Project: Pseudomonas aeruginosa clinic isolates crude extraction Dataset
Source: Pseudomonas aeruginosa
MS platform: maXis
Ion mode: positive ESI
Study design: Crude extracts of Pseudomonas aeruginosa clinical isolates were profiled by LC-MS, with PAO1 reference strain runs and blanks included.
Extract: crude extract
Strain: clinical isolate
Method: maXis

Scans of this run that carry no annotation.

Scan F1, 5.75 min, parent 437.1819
63.990 9
161.942 8
212.015 7
239.107 8
260.154 8
262.908 7
270.846 7
272.114 9
274.923 7
282.100 8
297.073 9
297.884 7
302.166 8
302.860 7
310.850 8
310.927 8
332.091 7
332.857 13
338.311 7
339.105 7
342.839 10
353.156 11
376.201 8
379.156 9
397.358 9
401.779 8
416.151 8
437.182 100

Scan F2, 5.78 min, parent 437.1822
183.144 12
209.117 14
217.008 12
224.897 13
234.205 12
242.908 13
245.154 13
253.182 12
254.866 12
282.896 16
290.727 17
299.894 13
321.210 15
322.877 20
325.893 12
331.884 14
332.914 16
336.882 14
350.890 13
353.155 13
359.859 13
361.151 13
366.134 14
368.870 13
379.813 13
411.836 12
423.237 15
437.184 100

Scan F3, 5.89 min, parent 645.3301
289.102 5
305.862 4
315.097 17
329.146 7
333.108 7
339.105 5
351.994 6
353.220 18
354.218 6
361.133 5
362.865 5
392.126 5
428.417 5
437.181 5
443.249 4
445.504 5
446.866 5
469.208 5
471.810 5
474.133 4
475.206 15
476.201 5
499.276 20
500.276 14
504.233 6
537.771 5
625.041 5
645.330 100

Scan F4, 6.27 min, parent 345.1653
111.041 16
124.986 33
130.025 34
139.035 16
153.022 16
158.995 29
185.004 100
185.080 38
192.017 17
203.022 20
203.091 45
209.080 42
225.183 18
227.088 51
229.029 16
245.100 22
246.252 16
263.107 58
287.108 27
299.076 17
299.116 16
300.877 17
305.108 20
307.243 19
313.121 29
313.202 17
337.123 25
339.204 16

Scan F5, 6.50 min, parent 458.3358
127.089 7
172.130 11
173.135 7
195.025 6
227.886 7
229.194 7
230.132 82
231.137 10
240.027 7
271.101 6
286.193 86
287.197 18
298.886 8
315.337 6
333.133 7
339.212 7
342.254 100
343.259 41
344.263 8
346.182 7
346.212 10
351.143 7
351.218 6
352.218 6
358.988 6
367.173 8
378.852 8
458.332 23

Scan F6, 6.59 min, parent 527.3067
132.848 6
169.044 9
187.051 17
207.135 7
209.040 6
211.125 57
212.128 9
214.116 6
242.144 11
243.150 12
270.177 8
284.158 6
300.866 6
347.133 5
357.178 59
358.177 9
374.140 7
381.250 52
382.258 22
416.995 6
419.165 7
420.328 7
422.795 6
427.470 6
435.826 6
454.793 6
466.197 6
527.306 100

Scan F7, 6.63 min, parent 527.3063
130.050 5
145.027 6
145.168 6
153.122 5
169.043 14
171.134 6
173.025 5
187.052 7
205.064 5
211.125 52
242.145 8
258.144 5
263.037 10
275.111 5
310.902 6
356.171 6
357.179 60
358.182 10
360.123 5
381.250 67
382.256 17
383.258 7
394.030 6
414.468 5
424.518 6
481.219 6
525.288 7
527.307 100

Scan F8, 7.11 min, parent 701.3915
153.054 10
183.168 11
199.163 12
239.177 10
288.145 11
315.111 22
401.815 11
406.887 11
409.285 18
410.284 14
430.795 13
488.502 13
496.315 13
503.232 14
504.247 11
505.243 11
531.269 12
555.340 13
558.723 12
566.318 10
568.721 10
582.037 11
615.234 12
629.749 10
648.368 10
657.093 11
699.372 11
701.388 100

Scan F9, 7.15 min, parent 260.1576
103.048 5
146.056 8
147.064 14
148.066 9
161.813 5
175.057 98
176.063 11
185.045 6
186.050 26
187.055 5
187.987 6
188.065 16
189.074 5
194.903 8
198.913 6
200.922 8
206.871 5
216.922 8
217.922 9
218.933 16
229.941 5
234.934 9
235.934 6
236.940 10
251.858 5
254.956 8
258.149 6
260.156 100

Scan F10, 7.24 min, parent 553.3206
49.078 3
147.053 4
147.078 3
169.809 3
185.005 3
190.147 3
211.124 25
212.127 5
301.236 3
310.173 4
331.135 3
343.139 4
346.074 3
357.121 3
357.178 34
357.226 3
358.183 8
375.227 3
384.284 3
396.271 4
407.268 44
408.270 10
451.246 3
529.348 3
531.815 3
550.332 3
551.380 4
553.323 100

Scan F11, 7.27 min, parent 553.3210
115.956 10
211.084 8
211.121 31
237.109 8
260.167 10
263.050 8
263.192 9
278.145 8
286.174 11
289.210 9
347.070 10
357.184 27
358.178 17
363.312 11
373.010 9
407.264 52
408.270 14
412.786 9
442.763 9
458.823 10
485.469 8
499.515 10
507.463 9
535.322 13
536.320 14
537.322 17
551.362 8
553.321 100

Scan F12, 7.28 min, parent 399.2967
117.046 9
118.012 9
149.055 8
151.033 8
186.047 9
188.110 8
193.932 8
197.075 8
211.142 8
227.052 8
245.027 9
268.158 19
268.898 8
272.886 9
278.855 8
280.179 8
289.839 9
291.858 10
292.898 10
298.027 10
305.128 8
307.820 9
316.875 9
320.869 9
346.863 10
347.296 9
357.215 8
399.297 100

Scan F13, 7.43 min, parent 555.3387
142.176 4
150.818 5
169.041 7
187.055 6
211.126 18
227.085 5
236.166 4
239.156 12
268.201 4
286.163 5
298.169 6
341.222 4
357.180 30
370.172 4
378.697 5
385.211 8
386.210 7
409.281 41
410.284 9
411.198 21
412.194 10
413.210 10
425.217 6
439.222 10
510.335 6
529.343 5
536.317 5
555.336 100

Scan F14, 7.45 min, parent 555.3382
153.973 5
169.041 9
211.083 7
211.126 17
212.082 6
212.127 6
230.255 5
239.156 10
261.159 5
270.177 5
290.205 6
357.178 34
357.227 7
358.180 7
372.345 5
385.211 7
386.217 4
391.275 4
394.805 5
405.940 5
409.282 39
410.285 19
411.196 8
412.196 7
437.210 5
535.318 5
537.332 7
555.336 100

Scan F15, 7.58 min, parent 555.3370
169.040 15
190.008 17
192.097 15
193.128 17
211.075 28
211.123 23
219.111 19
244.168 15
286.171 30
288.142 17
292.147 17
330.079 16
343.098 18
353.125 15
357.178 32
358.193 17
359.173 15
385.207 28
409.278 25
411.348 19
413.204 15
468.287 15
496.257 16
535.318 22
536.315 22
537.338 23
553.465 18
555.335 100

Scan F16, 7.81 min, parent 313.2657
106.078 34
112.986 34
132.081 34
146.058 43
158.045 31
169.087 34
174.985 31
175.037 38
175.057 100
181.097 32
184.937 31
186.048 47
188.064 78
189.072 34
192.895 36
198.087 35
200.062 42
202.090 34
206.065 41
219.047 35
223.107 37
242.917 35
258.911 35
260.825 39
260.906 35
261.906 31
287.993 33
304.962 34

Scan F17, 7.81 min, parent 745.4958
211.084 10
232.139 10
237.118 11
262.112 10
295.188 11
304.250 11
313.197 24
338.233 11
342.653 10
369.219 26
378.775 12
380.185 12
387.232 31
397.215 12
402.202 10
415.227 100
416.228 50
417.233 12
417.256 16
430.948 10
433.234 27
434.239 28
488.797 11
529.734 11
560.841 12
625.456 11
683.115 11
699.482 14

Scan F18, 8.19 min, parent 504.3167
121.098 15
147.039 20
178.125 16
208.132 16
234.102 18
234.893 19
235.116 16
236.121 30
237.124 16
239.085 15
247.095 20
253.138 16
254.132 23
284.849 16
305.146 25
306.140 15
329.692 16
332.176 31
334.346 19
388.233 22
392.195 28
408.059 17
442.269 20
444.297 62
445.299 36
474.835 16
502.293 24
504.316 100

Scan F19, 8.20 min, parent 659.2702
98.095 21
153.091 15
298.913 14
314.215 14
332.165 16
338.194 14
371.137 18
388.214 20
391.901 15
395.263 16
407.147 16
421.324 19
426.825 19
430.841 18
458.806 17
462.019 15
463.847 15
483.464 14
494.814 13
519.370 14
540.242 14
582.258 15
598.150 15
615.238 15
640.385 13
649.630 17
657.403 17
659.269 100

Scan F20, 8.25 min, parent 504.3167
163.107 19
191.103 13
196.076 16
206.125 12
208.126 12
209.113 13
234.099 13
236.122 48
237.120 16
237.188 12
239.932 12
254.134 14
293.195 12
313.831 14
324.867 12
328.141 12
330.155 13
332.174 18
355.803 12
357.854 12
379.158 13
388.242 21
392.192 28
444.300 49
448.271 14
479.270 13
502.295 16
504.315 100

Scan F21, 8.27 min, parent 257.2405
73.015 28
93.067 15
97.117 19
116.932 41
125.948 22
130.063 18
131.029 16
146.054 20
147.064 34
167.912 19
170.954 19
172.074 22
174.044 17
174.882 16
175.058 100
182.051 19
183.910 25
186.049 59
187.052 42
198.908 15
201.077 17
207.026 20
214.117 21
218.935 15
219.050 17
229.884 17
234.929 19
236.934 21

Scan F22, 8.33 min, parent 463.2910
109.099 4
158.962 5
179.071 4
184.107 6
189.101 4
209.840 5
212.137 4
217.067 4
221.035 8
239.041 7
257.244 5
260.154 4
295.184 13
300.901 4
311.257 5
313.199 13
331.208 10
332.207 6
345.246 5
347.752 5
351.168 60
352.168 8
398.171 4
399.279 4
414.728 4
425.146 5
453.064 4
463.292 100

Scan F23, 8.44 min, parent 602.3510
201.130 4
246.139 6
247.148 8
256.123 10
274.137 11
288.186 6
292.148 14
293.157 7
321.201 34
322.200 12
325.206 7
339.211 36
340.214 15
357.218 12
358.227 6
366.216 5
387.253 4
409.255 5
430.212 5
431.214 6
482.316 5
490.229 6
491.240 5
542.330 11
543.359 18
544.366 6
600.398 5
602.351 100

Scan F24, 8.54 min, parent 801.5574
323.214 12
341.226 9
359.238 13
381.286 8
397.251 16
415.266 14
416.266 8
443.256 100
444.259 28
445.263 8
447.248 5
461.265 14
462.270 6
663.510 4
681.525 12
682.519 5
756.549 6
799.274 4

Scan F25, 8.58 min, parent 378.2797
112.025 34
113.031 40
131.018 32
177.162 27
223.043 31
227.112 32
245.153 100
254.165 37
267.261 33
268.123 34
272.876 28
282.919 30
289.157 29
289.829 30
290.886 27
295.188 41
313.092 27
314.162 29
314.196 37
314.317 30
323.220 47
324.225 28
341.226 38
342.227 29
342.299 35
359.242 59
360.240 48
378.277 27

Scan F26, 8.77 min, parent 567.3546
90.974 6
120.923 6
127.167 6
145.958 6
186.957 7
195.901 6
204.066 7
205.914 6
226.943 12
253.160 6
267.937 6
277.171 100
278.173 14
279.186 22
323.781 6
327.152 83
328.156 18
329.164 21
342.874 6
390.844 6
398.219 8
402.852 6
419.330 6
460.315 6
460.802 6
484.786 6
522.776 9
564.819 6

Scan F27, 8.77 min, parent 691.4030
124.080 4
170.104 3
180.001 4
288.918 5
351.143 4
353.290 4
368.888 4
391.240 5
398.802 4
413.303 3
419.195 4
482.848 4
488.920 5
492.811 4
512.103 5
526.302 4
549.479 5
551.476 6
552.736 4
579.252 4
595.085 4
599.689 4
620.628 5
621.416 5
621.902 4
687.405 4
688.392 5
691.399 100

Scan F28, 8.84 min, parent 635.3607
62.994 8
156.805 8
158.957 17
159.082 9
223.097 8
226.946 24
233.081 9
244.124 8
246.236 8
251.090 17
269.091 11
278.172 8
279.153 9
306.920 9
325.149 18
350.212 8
397.211 8
465.254 8
482.913 8
486.715 8
507.822 8
519.292 11
553.362 8
575.346 27
632.390 35
633.270 8
633.401 9
635.360 100

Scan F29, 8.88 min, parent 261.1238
50.987 7
70.955 6
107.068 7
108.073 8
115.955 7
130.061 7
134.105 9
134.979 6
146.054 6
147.064 9
162.052 7
168.103 7
173.075 7
174.896 7
175.057 100
176.023 6
176.066 17
186.213 10
187.058 9
188.066 19
189.080 6
190.076 7
201.051 7
234.939 6
243.150 7
245.106 15
246.096 6
261.127 6

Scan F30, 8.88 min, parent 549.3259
121.069 9
139.075 16
167.067 34
179.066 13
183.058 17
185.075 61
201.071 8
207.063 19
225.070 51
239.117 20
281.132 10
295.145 11
298.841 8
303.948 8
377.184 21
379.200 21
403.204 10
412.135 9
437.203 37
439.215 18
440.205 11
489.302 32
490.307 9
491.324 16
492.321 19
546.370 10
547.368 15
549.324 100

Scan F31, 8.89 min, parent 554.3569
121.076 6
140.076 6
167.070 5
221.032 6
253.011 5
272.209 6
277.154 6
288.179 5
341.343 5
346.848 6
356.873 6
387.907 6
398.878 7
407.742 5
425.207 5
465.382 5
466.790 5
475.524 7
488.779 5
491.330 6
518.401 7
547.585 6
551.342 100
551.470 6
551.620 6
551.850 6
552.344 47
554.358 65

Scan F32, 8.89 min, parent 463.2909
120.988 5
141.047 7
157.047 8
158.967 8
220.926 8
235.183 7
239.091 7
275.158 8
280.892 5
287.302 8
293.247 6
306.311 7
327.213 6
329.100 5
333.154 7
351.117 6
351.168 54
352.179 9
354.266 6
357.230 10
395.255 8
407.232 11
418.133 7
419.163 5
443.171 10
460.072 5
461.442 9
463.292 100

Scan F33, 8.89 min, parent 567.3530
50.040 9
173.863 10
176.877 8
197.835 10
219.088 8
226.943 22
238.084 8
249.107 8
258.198 8
271.072 8
277.170 100
278.172 9
279.181 9
284.155 9
307.119 8
313.170 9
314.201 11
322.123 8
326.141 8
327.154 51
329.160 9
384.826 10
417.308 10
532.852 10
533.338 8
564.367 11
565.396 12
567.349 9

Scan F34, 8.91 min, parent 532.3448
123.115 5
192.028 7
210.113 7
255.094 6
255.149 6
256.048 5
274.168 6
275.161 6
314.276 7
343.176 7
357.294 6
386.850 5
387.989 5
393.008 8
393.758 6
414.809 6
429.076 5
463.181 6
463.294 12
464.194 6
464.294 9
465.298 6
492.741 5
511.365 6
525.886 6
530.349 6
530.449 5
532.345 100

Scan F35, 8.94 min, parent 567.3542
123.003 15
128.896 17
158.959 46
181.043 14
226.945 41
234.086 14
240.909 13
255.082 15
267.111 13
273.093 15
277.169 100
278.169 26
279.184 22
286.184 15
308.022 14
327.149 82
328.156 21
329.168 43
390.853 16
402.828 16
412.815 17
412.955 14
436.291 13
451.807 14
472.794 16
532.334 14
564.363 17
567.351 18

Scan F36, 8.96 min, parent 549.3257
69.943 17
84.088 18
98.097 21
183.059 81
184.063 25
185.069 18
189.014 21
225.069 17
243.081 19
265.063 20
299.781 19
333.216 22
337.266 17
369.243 20
377.188 23
395.477 19
429.282 31
434.241 17
435.270 21
435.324 17
437.195 40
440.243 19
473.748 20
501.887 18
510.335 24
546.360 78
547.364 45
549.323 100

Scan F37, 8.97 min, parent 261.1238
49.077 6
93.873 7
98.970 8
102.983 7
109.001 9
119.066 8
130.059 7
130.947 6
131.000 6
146.055 8
147.063 15
148.056 7
158.035 7
159.068 7
169.071 7
175.058 100
176.059 32
187.055 8
188.065 31
189.070 16
190.072 7
200.105 8
220.081 7
221.103 6
237.032 7
245.108 7
258.262 7
261.126 21

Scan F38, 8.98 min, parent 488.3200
177.109 5
188.096 6
218.908 5
224.083 5
235.195 5
285.272 6
286.274 6
287.180 6
288.918 6
304.281 7
304.746 7
313.256 5
318.854 5
322.251 17
322.394 7
340.271 5
341.224 11
359.199 6
359.236 8
360.240 8
399.275 5
408.352 6
421.230 6
473.263 5
485.811 8
486.158 7
486.311 5
488.319 100

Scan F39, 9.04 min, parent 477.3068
68.949 4
121.019 4
153.049 29
154.023 4
155.051 4
171.060 4
227.004 4
230.923 4
243.919 4
253.059 12
289.000 4
303.075 4
303.917 4
304.164 4
307.102 4
338.168 3
340.220 4
365.184 46
366.190 15
367.188 4
381.890 4
405.271 4
415.672 4
415.915 4
438.175 4
461.272 5
474.332 3
477.306 100

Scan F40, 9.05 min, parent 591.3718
182.916 5
210.180 5
251.170 5
254.148 4
262.908 5
266.123 7
329.244 6
367.119 5
387.155 4
390.844 7
407.232 5
434.809 4
435.187 4
449.034 6
478.052 6
478.309 6
479.248 30
479.300 4
480.248 6
518.297 5
528.805 6
535.311 4
540.177 5
552.310 4
582.378 6
589.408 6
589.474 4
591.369 100

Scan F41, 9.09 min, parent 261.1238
48.989 6
93.055 9
112.031 6
120.076 7
129.051 6
144.073 6
146.056 14
147.064 16
159.063 14
161.045 5
175.058 100
176.064 21
188.068 28
193.985 9
202.076 5
210.936 7
223.149 7
227.202 5
231.879 7
241.030 7
242.161 6
243.137 7
245.136 7
246.111 12
247.126 6
250.188 6
259.145 7
261.125 12

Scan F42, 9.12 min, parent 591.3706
107.080 6
153.054 8
165.155 6
215.067 8
242.734 8
242.920 7
251.082 9
253.882 7
288.101 8
310.892 7
329.226 6
355.424 6
429.842 7
447.227 7
458.158 6
459.211 6
479.245 23
480.259 6
482.254 7
503.608 8
525.166 11
535.638 7
546.264 7
569.532 8
588.364 10
589.327 7
589.403 7
591.373 100

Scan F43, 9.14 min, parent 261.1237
59.957 8
66.011 5
72.041 6
102.963 7
108.068 8
109.144 8
119.077 7
130.070 7
144.042 7
146.056 7
147.062 13
148.066 8
156.885 8
162.941 8
163.195 6
172.071 6
172.941 7
175.057 100
176.062 17
177.078 8
188.064 33
189.071 8
190.079 13
202.078 10
234.113 5
248.056 8
248.122 12
261.125 11

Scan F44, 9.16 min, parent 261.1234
130.063 11
132.040 12
146.056 18
147.061 9
148.068 14
148.972 11
161.942 10
162.051 9
164.060 12
167.219 12
175.060 100
176.036 18
176.058 33
185.056 13
188.064 29
188.140 10
189.072 11
192.870 8
194.903 14
198.919 12
202.076 13
223.167 10
228.069 13
236.946 10
246.118 12
248.123 12
258.825 9
261.120 21

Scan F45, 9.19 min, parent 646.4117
226.941 5
235.122 5
235.143 6
256.124 6
262.137 8
264.921 6
279.131 7
280.149 6
305.083 5
313.880 6
321.306 5
347.170 5
388.224 6
398.857 6
416.885 5
474.277 8
478.305 6
504.153 6
533.242 5
534.290 8
561.402 6
577.368 5
584.378 14
586.393 15
587.403 7
590.374 8
644.401 20
646.411 100

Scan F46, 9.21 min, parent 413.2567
76.957 7
81.977 8
119.921 8
152.150 6
161.126 8
171.000 41
185.161 7
188.948 6
189.010 100
190.012 17
207.018 8
239.852 7
240.089 6
257.179 7
282.996 6
283.113 7
293.147 6
300.878 12
301.133 82
302.136 36
335.168 6
350.857 6
371.148 6
378.094 7
410.135 6
411.433 7
411.740 6
413.255 59

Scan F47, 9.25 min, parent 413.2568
121.887 7
139.904 5
141.116 9
149.016 7
171.000 25
172.006 12
184.067 5
188.885 7
189.009 100
190.012 16
191.032 7
199.801 5
224.744 8
227.289 6
240.923 6
261.050 6
266.110 5
280.069 5
282.862 5
300.881 6
301.132 83
302.136 31
302.881 6
323.306 5
337.287 7
386.169 7
410.433 6
413.256 60

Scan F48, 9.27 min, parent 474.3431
125.054 24
153.051 28
171.063 33
172.058 20
175.040 19
178.103 20
182.992 36
184.005 25
203.061 20
203.132 22
245.849 21
248.080 35
268.895 22
295.119 20
305.162 24
313.123 30
348.064 21
349.836 23
360.206 67
361.188 19
362.220 88
365.180 78
366.189 32
412.454 19
417.287 33
441.337 20
472.335 21
474.343 100

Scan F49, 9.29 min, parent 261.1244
58.928 9
61.976 9
70.015 11
72.959 9
94.938 7
104.044 7
105.065 10
124.006 8
130.064 7
145.876 10
146.055 10
147.064 10
150.855 10
162.056 8
169.058 7
173.059 7
174.047 8
175.058 100
176.062 27
186.045 9
188.068 20
188.110 11
189.070 20
190.082 10
207.095 9
245.101 8
248.137 10
251.199 8

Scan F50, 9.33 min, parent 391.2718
52.054 7
149.018 100
150.020 10
167.028 6
174.817 9
184.883 6
189.074 11
193.058 6
221.932 13
228.968 11
267.143 8
277.250 13
278.859 6
280.149 8
286.204 8
336.834 6
352.345 8
382.823 10

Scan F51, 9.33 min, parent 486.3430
262.098 10
266.125 3
306.851 3
374.220 74
375.222 13
483.361 3
486.343 100
